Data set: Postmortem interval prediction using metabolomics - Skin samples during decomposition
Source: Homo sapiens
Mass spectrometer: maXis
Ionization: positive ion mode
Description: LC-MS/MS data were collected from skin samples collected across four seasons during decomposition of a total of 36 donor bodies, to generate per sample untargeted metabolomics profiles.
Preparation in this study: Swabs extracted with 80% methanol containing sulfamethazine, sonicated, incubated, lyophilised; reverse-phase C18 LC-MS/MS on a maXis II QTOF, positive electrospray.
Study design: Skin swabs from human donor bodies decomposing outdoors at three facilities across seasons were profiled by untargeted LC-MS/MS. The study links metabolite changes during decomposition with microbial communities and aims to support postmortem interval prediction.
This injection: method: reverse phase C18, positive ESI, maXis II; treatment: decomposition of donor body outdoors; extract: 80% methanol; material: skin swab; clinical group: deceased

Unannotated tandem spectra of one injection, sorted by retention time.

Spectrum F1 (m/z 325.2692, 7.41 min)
n	MZ	INTENSITY
1	97.103	4
2	109.099	7
3	143.090	6
4	199.173	6
5	209.194	4
6	227.069	4
7	230.833	5
8	247.251	4
9	308.277	4
10	325.268	100

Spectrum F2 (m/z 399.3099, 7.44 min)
n	MZ	INTENSITY
1	163.151	12
2	189.168	12
3	215.135	15
4	256.131	16
5	285.243	13
6	340.339	12
7	383.345	14
8	397.288	23
9	397.340	20
10	399.306	100

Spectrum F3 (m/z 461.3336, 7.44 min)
n	MZ	INTENSITY
1	97.090	31
2	196.127	38
3	203.085	32
4	205.124	32
5	261.259	33
6	415.316	31
7	415.352	34
8	443.349	31
9	459.366	37
10	461.332	100

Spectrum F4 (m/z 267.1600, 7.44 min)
n	MZ	INTENSITY
1	95.079	100
2	187.144	63

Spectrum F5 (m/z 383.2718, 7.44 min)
n	MZ	INTENSITY
1	159.112	11
2	173.129	9
3	181.117	12
4	191.164	12
5	295.265	10
6	349.240	9
7	367.358	16
8	381.241	9
9	381.319	20
10	383.273	100

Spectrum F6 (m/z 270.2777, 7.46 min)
n	MZ	INTENSITY
1	123.109	17
2	129.089	14
3	135.116	17
4	181.158	23
5	205.062	17
6	205.196	13
7	233.222	29
8	251.220	20
9	252.203	12
10	270.279	100

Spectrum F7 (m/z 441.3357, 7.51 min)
n	MZ	INTENSITY
1	109.101	68
2	179.144	71
3	222.243	63
4	233.076	66
5	233.231	65
6	255.195	60
7	281.248	57
8	424.330	81
9	439.332	87
10	439.357	100

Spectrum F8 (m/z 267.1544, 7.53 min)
n	MZ	INTENSITY
1	99.046	99
2	109.064	99
3	109.093	26
4	116.963	73
5	143.091	63
6	197.098	100
7	213.135	70
8	219.038	69
9	245.076	63
10	249.148	90

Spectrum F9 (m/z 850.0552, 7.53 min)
n	MZ	INTENSITY
1	299.927	21
2	365.132	22
3	471.977	20
4	510.348	18
5	563.974	22
6	807.912	20
7	807.970	100
8	808.020	70
9	847.523	41
10	850.045	57

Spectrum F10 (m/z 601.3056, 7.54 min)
n	MZ	INTENSITY
1	99.039	58
2	259.039	66
3	261.098	63
4	273.151	48
5	365.126	76
6	366.127	65
7	427.364	62
8	582.404	52
9	599.398	100
10	599.430	79

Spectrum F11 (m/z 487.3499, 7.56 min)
n	MZ	INTENSITY
1	149.055	13
2	221.114	13
3	227.118	17
4	231.124	15
5	297.236	15
6	313.254	18
7	427.299	14
8	469.351	15
9	485.344	22
10	487.345	100

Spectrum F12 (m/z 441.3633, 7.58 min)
n	MZ	INTENSITY
1	177.162	78
2	189.167	69
3	203.178	63
4	219.171	71
5	224.114	66
6	229.184	69
7	231.165	62
8	309.248	78
9	405.344	100
10	423.368	88

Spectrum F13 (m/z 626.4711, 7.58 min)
n	MZ	INTENSITY
1	85.063	20
2	283.233	40
3	283.263	100
4	284.264	47
5	307.219	21
6	337.101	24
7	437.322	20
8	609.415	27
9	609.463	28
10	626.463	54

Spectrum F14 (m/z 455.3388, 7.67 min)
n	MZ	INTENSITY
1	95.084	4
2	241.158	5
3	285.180	4
4	337.298	5
5	411.337	4
6	437.303	7
7	437.347	10
8	453.286	8
9	453.338	7
10	455.333	100

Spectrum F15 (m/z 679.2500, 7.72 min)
n	MZ	INTENSITY
1	243.098	6
2	244.109	4
3	337.100	51
4	338.035	4
5	338.104	10
6	365.137	100
7	366.138	21
8	367.137	8
9	677.435	12
10	677.510	4

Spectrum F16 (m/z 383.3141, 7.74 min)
n	MZ	INTENSITY
1	109.103	12
2	163.145	9
3	207.031	11
4	207.141	10
5	225.236	9
6	257.126	9
7	298.141	10
8	338.339	30
9	359.181	14
10	383.312	100

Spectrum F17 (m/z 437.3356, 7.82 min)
n	MZ	INTENSITY
1	127.077	27
2	179.134	25
3	180.096	18
4	215.173	19
5	232.178	26
6	311.272	75
7	319.140	20
8	435.313	24
9	435.343	21
10	437.339	100

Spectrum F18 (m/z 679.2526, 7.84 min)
n	MZ	INTENSITY
1	233.057	4
2	283.170	6
3	319.224	5
4	337.103	39
5	337.176	5
6	338.097	5
7	365.041	4
8	365.135	100
9	366.138	21
10	677.460	8

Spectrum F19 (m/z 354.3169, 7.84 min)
n	MZ	INTENSITY
1	89.045	40
2	97.100	100
3	123.110	55
4	139.032	51
5	167.103	38
6	196.166	47
7	205.199	39
8	320.187	49
9	331.295	98
10	332.299	43

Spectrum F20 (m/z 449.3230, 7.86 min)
n	MZ	INTENSITY
1	199.141	12
2	259.226	9
3	300.249	10
4	386.335	9
5	387.382	10
6	410.352	10
7	447.260	10
8	447.315	19
9	447.355	23
10	449.325	100

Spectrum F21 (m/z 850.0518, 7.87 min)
n	MZ	INTENSITY
1	111.046	21
2	523.897	25
3	543.961	20
4	551.324	21
5	807.698	26
6	807.988	100
7	809.008	28
8	847.487	24
9	847.588	33
10	850.059	24

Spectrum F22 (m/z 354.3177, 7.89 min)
n	MZ	INTENSITY
1	101.043	23
2	127.970	21
3	131.087	23
4	161.085	19
5	175.122	24
6	190.148	21
7	280.272	19
8	295.285	20
9	331.252	27
10	331.306	100

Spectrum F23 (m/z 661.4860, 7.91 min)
n	MZ	INTENSITY
1	117.093	26
2	164.144	26
3	233.085	20
4	254.166	28
5	340.975	20
6	421.331	22
7	658.500	21
8	659.365	20
9	659.449	63
10	661.486	100

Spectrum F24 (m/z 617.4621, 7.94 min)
n	MZ	INTENSITY
1	181.060	9
2	291.124	12
3	317.173	15
4	319.192	9
5	336.833	8
6	337.105	12
7	358.252	8
8	614.437	9
9	615.410	28
10	617.460	100

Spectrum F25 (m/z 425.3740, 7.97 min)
n	MZ	INTENSITY
1	175.145	32
2	177.166	50
3	187.148	41
4	217.194	27
5	231.218	39
6	256.153	28
7	407.281	37
8	407.360	100
9	409.346	47
10	425.372	74

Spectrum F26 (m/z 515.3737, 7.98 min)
n	MZ	INTENSITY
1	171.099	29
2	327.286	33
3	438.367	29
4	497.379	55
5	512.382	42
6	512.436	68
7	513.355	30
8	513.399	42
9	513.438	31
10	515.371	100

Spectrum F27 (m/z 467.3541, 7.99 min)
n	MZ	INTENSITY
1	89.059	24
2	193.108	26
3	203.110	39
4	235.241	26
5	263.228	21
6	283.170	24
7	299.256	36
8	465.341	70
9	465.359	100
10	467.359	61

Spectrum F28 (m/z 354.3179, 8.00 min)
n	MZ	INTENSITY
1	122.103	20
2	131.086	20
3	184.176	20
4	235.133	25
5	296.257	17
6	301.246	17
7	313.278	27
8	331.200	23
9	331.296	100
10	354.318	54

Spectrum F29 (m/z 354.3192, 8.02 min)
n	MZ	INTENSITY
1	95.005	24
2	95.081	26
3	109.105	22
4	191.177	26
5	238.232	22
6	241.199	30
7	313.281	45
8	314.303	24
9	331.310	100
10	349.322	30

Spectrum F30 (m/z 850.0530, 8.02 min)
n	MZ	INTENSITY
1	295.921	12
2	365.138	12
3	543.976	12
4	675.975	32
5	808.003	100
6	809.018	22
7	810.031	12
8	847.529	23
9	847.590	15
10	850.053	41

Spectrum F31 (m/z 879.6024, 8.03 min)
n	MZ	INTENSITY
1	193.107	8
2	525.243	10
3	535.324	8
4	536.255	12
5	863.500	8
6	870.033	9
7	876.554	15
8	877.562	49
9	877.603	76
10	879.600	100

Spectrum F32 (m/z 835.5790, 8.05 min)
n	MZ	INTENSITY
1	180.117	3
2	227.188	3
3	263.262	3
4	311.299	4
5	365.141	3
6	395.152	4
7	577.325	3
8	832.535	4
9	833.586	19
10	835.578	100

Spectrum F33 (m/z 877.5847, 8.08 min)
n	MZ	INTENSITY
1	278.094	10
2	409.203	9
3	419.308	11
4	439.321	15
5	459.317	10
6	483.341	10
7	651.404	9
8	874.599	12
9	875.581	13
10	877.584	100

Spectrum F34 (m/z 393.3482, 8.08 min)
n	MZ	INTENSITY
1	83.089	31
2	111.120	26
3	135.107	40
4	139.146	38
5	145.101	52
6	157.100	26
7	173.135	29
8	309.256	50
9	391.336	26
10	393.345	100

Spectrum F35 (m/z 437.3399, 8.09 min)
n	MZ	INTENSITY
1	95.084	2
2	98.985	4
3	185.091	1
4	187.154	1
5	299.171	1
6	379.295	2
7	419.316	3
8	420.308	1
9	420.333	1
10	437.339	100

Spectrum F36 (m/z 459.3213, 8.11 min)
n	MZ	INTENSITY
1	91.050	2
2	163.130	2
3	171.103	2
4	191.184	2
5	193.159	2
6	429.282	3
7	445.305	2
8	457.296	4
9	457.339	2
10	459.320	100

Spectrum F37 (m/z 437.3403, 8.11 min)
n	MZ	INTENSITY
1	98.981	3
2	187.150	2
3	189.132	2
4	239.137	2
5	241.162	3
6	379.224	2
7	379.298	5
8	380.301	2
9	419.328	2
10	437.341	100

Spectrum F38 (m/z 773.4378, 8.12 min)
n	MZ	INTENSITY
1	235.179	15
2	319.170	14
3	337.104	67
4	365.140	14
5	459.263	29
6	459.325	100
7	460.315	28
8	595.487	16
9	769.519	15
10	771.581	17

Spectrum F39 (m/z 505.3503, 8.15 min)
n	MZ	INTENSITY
1	109.068	11
2	147.126	9
3	249.109	8
4	464.334	8
5	465.331	19
6	479.352	14
7	481.380	8
8	503.355	9
9	503.393	19
10	505.350	100

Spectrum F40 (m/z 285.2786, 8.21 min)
n	MZ	INTENSITY
1	89.056	70
2	207.125	100
3	245.059	71
4	248.251	88

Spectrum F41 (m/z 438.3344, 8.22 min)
n	MZ	INTENSITY
1	98.985	100
2	123.071	70
3	170.107	59
4	207.161	78
5	219.169	60
6	239.133	99
7	245.225	55
8	269.203	67
9	283.228	55
10	438.337	77

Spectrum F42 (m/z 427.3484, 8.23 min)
n	MZ	INTENSITY
1	97.065	35
2	109.103	17
3	125.063	52
4	143.070	100
5	217.192	23
6	241.192	18
7	267.272	77
8	409.337	31
9	410.352	19
10	425.340	62

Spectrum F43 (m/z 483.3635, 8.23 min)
n	MZ	INTENSITY
1	83.057	6
2	97.055	6
3	159.098	7
4	187.108	8
5	234.148	7
6	253.085	7
7	253.253	7
8	427.335	8
9	481.382	8
10	483.362	100

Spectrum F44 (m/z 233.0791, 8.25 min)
n	MZ	INTENSITY
1	183.220	5
2	233.078	100

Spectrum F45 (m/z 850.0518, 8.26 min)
n	MZ	INTENSITY
1	365.128	16
2	365.151	14
3	451.943	17
4	675.978	19
5	808.009	100
6	809.025	20
7	846.588	20
8	847.520	17
9	847.618	20
10	850.052	54

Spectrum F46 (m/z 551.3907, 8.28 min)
n	MZ	INTENSITY
1	135.020	4
2	169.117	5
3	189.003	4
4	203.121	4
5	222.180	4
6	267.204	4
7	303.024	4
8	549.374	17
9	549.476	6
10	551.395	100

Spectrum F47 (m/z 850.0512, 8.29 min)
n	MZ	INTENSITY
1	256.948	12
2	443.288	15
3	543.955	13
4	675.993	19
5	807.984	100
6	809.007	40
7	847.503	30
8	847.563	16
9	847.600	18
10	850.040	60

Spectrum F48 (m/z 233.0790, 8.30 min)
n	MZ	INTENSITY
1	189.088	4
2	233.078	100

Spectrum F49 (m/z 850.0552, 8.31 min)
n	MZ	INTENSITY
1	231.138	12
2	299.936	13
3	373.182	12
4	675.989	11
5	807.908	20
6	807.989	100
7	809.020	21
8	846.581	15
9	847.576	50
10	850.052	55

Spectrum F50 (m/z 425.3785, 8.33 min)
n	MZ	INTENSITY
1	95.090	39
2	109.104	30
3	177.163	31
4	189.146	29
5	205.198	63
6	207.176	32
7	217.193	35
8	329.286	34
9	407.367	34
10	425.384	100

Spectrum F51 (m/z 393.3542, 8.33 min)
n	MZ	INTENSITY
1	97.103	49
2	99.051	39
3	137.130	41
4	139.150	66
5	239.241	58
6	255.192	48
7	279.152	42
8	309.250	65
9	391.209	69
10	393.356	100

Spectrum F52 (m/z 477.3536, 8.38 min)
n	MZ	INTENSITY
1	173.080	3
2	222.086	4
3	301.203	2
4	437.337	3
5	441.327	3
6	456.350	3
7	461.345	3
8	462.321	2
9	475.394	3
10	477.356	100

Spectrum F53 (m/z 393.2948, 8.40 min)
n	MZ	INTENSITY
1	113.126	6
2	148.959	7
3	149.024	57
4	150.026	10
5	167.033	26
6	168.039	6
7	241.200	4
8	279.159	6
9	281.131	4
10	393.291	100

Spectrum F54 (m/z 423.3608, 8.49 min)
n	MZ	INTENSITY
1	109.101	43
2	121.083	51
3	173.133	48
4	191.179	49
5	201.170	62
6	231.185	75
7	263.082	49
8	267.215	65
9	285.260	46
10	327.270	100

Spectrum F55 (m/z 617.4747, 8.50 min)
n	MZ	INTENSITY
1	81.075	6
2	319.160	6
3	319.218	33
4	320.225	6
5	383.386	6
6	554.475	8
7	614.462	11
8	615.373	7
9	615.457	51
10	617.468	100

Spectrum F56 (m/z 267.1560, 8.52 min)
n	MZ	INTENSITY
1	226.257	12
2	267.157	100

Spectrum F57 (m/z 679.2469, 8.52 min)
n	MZ	INTENSITY
1	298.223	6
2	313.192	6
3	337.061	9
4	337.104	44
5	365.135	100
6	366.135	41
7	389.248	6
8	423.353	7
9	621.404	8
10	677.464	9

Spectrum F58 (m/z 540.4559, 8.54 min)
n	MZ	INTENSITY
1	156.104	13
2	174.079	18
3	282.249	13
4	282.275	16
5	411.236	13
6	423.365	17
7	522.391	16
8	523.420	19
9	538.429	14
10	540.449	100

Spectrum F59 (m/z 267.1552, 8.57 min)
n	MZ	INTENSITY
1	187.103	10
2	249.144	17
3	267.155	100

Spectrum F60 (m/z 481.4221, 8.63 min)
n	MZ	INTENSITY
1	125.060	53
2	125.136	100
3	129.052	50
4	141.090	47
5	181.155	66
6	183.174	48
7	207.182	45
8	209.104	50
9	245.226	99
10	263.222	50

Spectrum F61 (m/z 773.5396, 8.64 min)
n	MZ	INTENSITY
1	227.143	9
2	275.234	7
3	377.214	8
4	610.553	7
5	770.543	12
6	770.574	14
7	770.635	7
8	771.527	14
9	771.564	13
10	773.529	100

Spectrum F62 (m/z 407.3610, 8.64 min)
n	MZ	INTENSITY
1	83.089	23
2	163.144	38
3	165.155	25
4	175.148	58
5	177.169	65
6	187.150	30
7	245.225	29
8	272.263	23
9	297.265	31
10	407.358	100

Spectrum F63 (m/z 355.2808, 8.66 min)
n	MZ	INTENSITY
1	149.106	10
2	161.129	17
3	171.078	9
4	294.076	4
5	312.324	12
6	320.137	9
7	353.315	8
8	355.283	100

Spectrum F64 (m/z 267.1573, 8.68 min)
n	MZ	INTENSITY
1	171.102	15
2	195.209	9
3	249.148	9
4	267.156	100

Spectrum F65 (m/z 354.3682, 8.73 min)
n	MZ	INTENSITY
1	85.099	4
2	97.101	5
3	131.085	6
4	135.122	6
5	284.283	11
6	284.306	10
7	312.999	4
8	352.189	6
9	352.244	4
10	354.368	100

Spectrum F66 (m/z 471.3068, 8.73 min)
n	MZ	INTENSITY
1	90.977	64
2	95.089	100
3	97.106	86
4	125.129	70
5	221.172	61
6	233.070	53
7	311.336	75
8	413.381	78
9	415.396	54
10	454.319	61

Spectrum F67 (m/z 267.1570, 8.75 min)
n	MZ	INTENSITY
1	135.108	11
2	232.171	2
3	249.146	7
4	251.120	9
5	267.156	100

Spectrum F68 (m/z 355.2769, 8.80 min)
n	MZ	INTENSITY
1	125.113	55
2	157.100	34
3	174.981	43
4	277.202	44
5	284.302	100
6	303.040	33
7	315.122	38
8	353.221	31

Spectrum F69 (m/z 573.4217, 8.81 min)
n	MZ	INTENSITY
1	147.119	14
2	261.108	13
3	263.292	14
4	279.233	14
5	280.221	12
6	317.172	100
7	319.187	25
8	365.137	14
9	571.413	17
10	571.540	14

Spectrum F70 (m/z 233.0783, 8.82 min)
n	MZ	INTENSITY
1	175.033	10
2	233.080	100

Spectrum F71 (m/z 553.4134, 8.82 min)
n	MZ	INTENSITY
1	121.094	54
2	154.116	56
3	183.102	48
4	186.102	47
5	229.062	48
6	279.216	50
7	297.248	48
8	466.482	46
9	550.611	57
10	551.408	100

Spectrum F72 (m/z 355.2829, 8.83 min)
n	MZ	INTENSITY
1	163.056	96
2	214.164	76
3	285.020	100
4	353.141	92

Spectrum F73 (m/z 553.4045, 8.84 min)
n	MZ	INTENSITY
1	95.087	12
2	100.075	14
3	163.067	12
4	211.138	36
5	271.193	13
6	295.197	15
7	533.479	13
8	535.419	13
9	551.275	17
10	553.403	100

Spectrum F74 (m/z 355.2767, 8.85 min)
n	MZ	INTENSITY
1	353.323	100

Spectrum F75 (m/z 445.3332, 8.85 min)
n	MZ	INTENSITY
1	86.094	17
2	173.124	17
3	189.166	20
4	258.233	18
5	389.407	19
6	427.325	20
7	427.377	18
8	443.307	33
9	443.341	100
10	445.331	43

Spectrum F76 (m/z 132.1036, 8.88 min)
n	MZ	INTENSITY
1	86.096	27
2	121.967	16
3	132.101	100

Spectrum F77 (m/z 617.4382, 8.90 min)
n	MZ	INTENSITY
1	213.144	9
2	215.162	11
3	277.212	10
4	331.146	13
5	333.162	12
6	409.216	11
7	411.321	11
8	615.368	11
9	615.437	35
10	617.441	100

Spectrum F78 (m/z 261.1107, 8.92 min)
n	MZ	INTENSITY
1	185.130	11
2	261.111	100

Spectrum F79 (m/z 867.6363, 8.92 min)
n	MZ	INTENSITY
1	179.106	27
2	199.172	27
3	200.166	27
4	227.149	27
5	227.200	100
6	228.209	33
7	255.227	24
8	271.227	35
9	355.290	29
10	865.581	30

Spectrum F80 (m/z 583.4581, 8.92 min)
n	MZ	INTENSITY
1	275.116	13
2	299.242	11
3	405.360	12
4	411.344	12
5	423.278	11
6	423.357	75
7	424.263	10
8	424.332	24
9	424.364	26
10	583.455	100

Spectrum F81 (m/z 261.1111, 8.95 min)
n	MZ	INTENSITY
1	243.152	67
2	245.217	100

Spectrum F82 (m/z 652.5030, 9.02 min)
n	MZ	INTENSITY
1	143.106	2
2	293.209	4
3	337.100	34
4	338.101	11
5	362.244	2
6	424.302	3
7	649.422	2
8	649.461	5
9	649.540	3
10	652.506	100

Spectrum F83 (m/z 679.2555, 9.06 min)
n	MZ	INTENSITY
1	195.123	10
2	233.185	8
3	259.101	13
4	268.092	9
5	337.107	71
6	338.104	31
7	365.133	100
8	366.133	12
9	677.378	9
10	677.488	21

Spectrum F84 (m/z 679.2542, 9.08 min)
n	MZ	INTENSITY
1	178.171	6
2	267.115	5
3	337.103	39
4	338.084	10
5	365.136	100
6	366.146	23
7	367.128	5
8	583.386	4
9	663.412	4
10	677.482	27

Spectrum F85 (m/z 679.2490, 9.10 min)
n	MZ	INTENSITY
1	189.117	7
2	267.121	7
3	337.102	43
4	338.108	8
5	365.136	100
6	366.133	31
7	393.231	8
8	405.347	7
9	676.477	8
10	677.462	9

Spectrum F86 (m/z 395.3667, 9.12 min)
n	MZ	INTENSITY
1	95.088	11
2	105.072	10
3	109.098	11
4	131.090	12
5	137.127	9
6	199.143	15
7	227.173	9
8	269.222	9
9	393.353	10
10	395.362	100

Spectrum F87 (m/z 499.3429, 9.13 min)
n	MZ	INTENSITY
1	142.102	13
2	173.119	14
3	243.147	12
4	279.215	14
5	457.351	14
6	458.348	17
7	496.407	25
8	497.192	18
9	497.409	30
10	499.346	100

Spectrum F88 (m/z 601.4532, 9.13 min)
n	MZ	INTENSITY
1	188.131	14
2	227.205	50
3	243.163	12
4	317.174	100
5	318.186	12
6	319.219	12
7	365.141	17
8	411.367	16
9	412.351	15
10	599.461	41

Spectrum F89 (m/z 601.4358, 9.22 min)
n	MZ	INTENSITY
1	227.200	18
2	315.147	14
3	317.170	80
4	318.174	21
5	319.188	13
6	411.358	72
7	412.358	31
8	598.503	11
9	599.416	20
10	601.441	100

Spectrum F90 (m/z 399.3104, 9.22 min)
n	MZ	INTENSITY
1	128.100	13
2	163.059	13
3	187.145	11
4	252.183	9
5	257.191	9
6	262.057	10
7	380.394	14
8	397.327	9
9	397.375	32
10	399.307	100

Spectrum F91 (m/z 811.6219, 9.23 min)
n	MZ	INTENSITY
1	117.086	8
2	215.133	5
3	283.256	9
4	284.258	6
5	317.221	6
6	531.386	8
7	808.661	6
8	808.692	7
9	809.597	14
10	811.627	100

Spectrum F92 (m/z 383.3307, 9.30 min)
n	MZ	INTENSITY
1	112.119	13
2	137.132	15
3	213.127	13
4	221.229	12
5	231.123	13
6	271.046	12
7	321.322	17
8	367.265	13
9	381.350	21
10	383.326	100

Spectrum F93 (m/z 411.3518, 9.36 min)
n	MZ	INTENSITY
1	121.050	43
2	121.070	44
3	151.157	50
4	159.109	45
5	164.154	40
6	215.178	50
7	229.165	45
8	243.177	45
9	409.328	100
10	409.356	68

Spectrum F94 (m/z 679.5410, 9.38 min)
n	MZ	INTENSITY
1	93.070	4
2	267.163	5
3	283.245	5
4	337.102	40
5	365.077	7
6	365.135	77
7	366.125	12
8	677.432	11
9	677.526	44
10	679.549	100

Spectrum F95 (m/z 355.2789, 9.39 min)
n	MZ	INTENSITY
1	109.101	11
2	199.105	11
3	221.218	6
4	222.053	8
5	250.225	11
6	313.201	17
7	338.245	10
8	355.281	100

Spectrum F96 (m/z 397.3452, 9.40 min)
n	MZ	INTENSITY
1	97.099	14
2	108.933	10
3	135.108	10
4	163.147	12
5	188.149	10
6	191.175	13
7	270.748	14
8	271.170	16
9	395.366	43
10	397.340	100

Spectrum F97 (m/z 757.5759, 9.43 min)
n	MZ	INTENSITY
1	122.104	6
2	183.099	8
3	191.105	9
4	209.112	6
5	233.172	8
6	753.611	12
7	754.603	11
8	755.505	7
9	755.580	10
10	757.581	100

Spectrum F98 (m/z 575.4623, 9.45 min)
n	MZ	INTENSITY
1	93.065	6
2	108.078	6
3	261.116	9
4	267.197	5
5	319.229	15
6	320.230	7
7	321.229	14
8	573.406	7
9	573.444	6
10	575.458	100

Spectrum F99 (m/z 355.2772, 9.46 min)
n	MZ	INTENSITY
1	262.260	100

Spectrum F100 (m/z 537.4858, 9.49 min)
n	MZ	INTENSITY
1	95.080	20
2	123.108	14
3	124.114	16
4	168.152	18
5	280.268	15
6	280.871	16
7	283.281	17
8	408.263	16
9	535.441	15
10	537.480	100
